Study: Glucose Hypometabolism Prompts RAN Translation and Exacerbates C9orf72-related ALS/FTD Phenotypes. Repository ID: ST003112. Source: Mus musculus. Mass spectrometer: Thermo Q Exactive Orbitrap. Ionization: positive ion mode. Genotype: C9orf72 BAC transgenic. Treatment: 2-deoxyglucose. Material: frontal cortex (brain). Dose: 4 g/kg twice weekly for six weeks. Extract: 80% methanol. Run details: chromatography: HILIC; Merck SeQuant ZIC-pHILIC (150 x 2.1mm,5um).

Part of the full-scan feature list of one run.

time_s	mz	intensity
719	386.059	4.9e5
720	209.020	2.5e6
720	191.010	1.9e6
720	227.031	5.5e5
720	120.065	5.4e5
720	195.002	5.1e5
722	560.077	2.5e6
722	223.074	2.2e6
722	267.023	9.1e5
722	116.034	8.2e5
722	262.068	6.7e5
723	134.044	1.0e7
723	351.102	7.3e5
723	205.081	6.5e5
724	176.055	3.3e7
724	158.044	6.2e6
724	214.010	2.2e6
724	105.042	1.9e6
725	198.037	5.0e7
725	373.084	2.7e6
725	104.070	2.6e6
725	239.063	2.5e6
725	171.112	2.3e6
725	88.039	8.2e5
725	160.075	7.1e5
728	325.042	1.2e6
728	242.641	6.0e5
728	191.066	5.4e5
730	177.102	5.2e5
731	205.154	5.2e5
732	233.112	7.2e6
734	428.035	5.7e6
735	335.072	7.6e5
736	151.625	3.2e6
737	447.066	2.3e6
738	608.087	1.2e6
738	175.144	1.1e6
738	625.113	5.1e5
740	203.150	5.3e5
742	349.053	4.2e6
742	137.045	1.2e6
745	204.086	1.0e7
745	186.075	2.7e6
745	138.054	1.2e6
745	144.065	6.2e5
745	126.055	4.9e5
747	144.982	2.2e6
747	231.026	4.8e5
748	248.052	6.7e5
750	213.015	5.3e5
751	324.058	1.1e6
752	83.060	2.3e6
757	192.032	5.8e5
758	103.086	6.4e5
760	255.096	6.5e5
765	123.055	1.6e6
771	437.132	1.0e6
775	136.061	1.1e6
793	189.159	1.9e7
794	386.046	5.9e5
795	364.064	9.8e6
795	152.056	7.0e5
798	83.060	2.5e6
801	278.062	4.8e5
801	261.036	4.8e5
803	584.087	1.0e6
808	130.159	1.5e6
812	171.149	9.3e5
813	83.060	2.3e6
817	277.102	1.6e7
828	191.138	8.4e5
831	613.157	8.7e5
848	133.097	7.5e5
848	238.037	6.8e5
854	163.132	5.0e6
854	246.180	2.8e6
854	83.060	2.1e6
857	327.078	3.9e6
857	631.168	1.5e6
858	305.097	1.1e7
858	148.060	2.0e6
858	118.086	1.5e6
858	171.112	1.1e6
859	171.149	9.7e5
862	355.017	1.7e6
863	372.044	5.6e5
865	161.128	1.2e7
865	144.101	1.6e6
865	263.086	4.9e5
878	444.030	1.8e6
883	338.029	6.2e5
897	114.091	1.4e6
899	158.153	9.2e5
906	147.112	1.6e7
906	130.086	2.8e6
906	156.076	6.8e5
914	147.076	9.3e5
915	171.112	9.8e5
933	181.028	7.4e5
937	175.118	4.1e7
937	464.080	1.5e6
938	176.116	5.7e5
972	171.149	8.9e5
980	112.087	6.6e5
992	136.061	6.5e5
1036	164.136	4.8e5
1041	163.132	5.2e6
1044	136.061	5.4e5
1050	234.076	8.6e5
1050	105.042	7.0e5
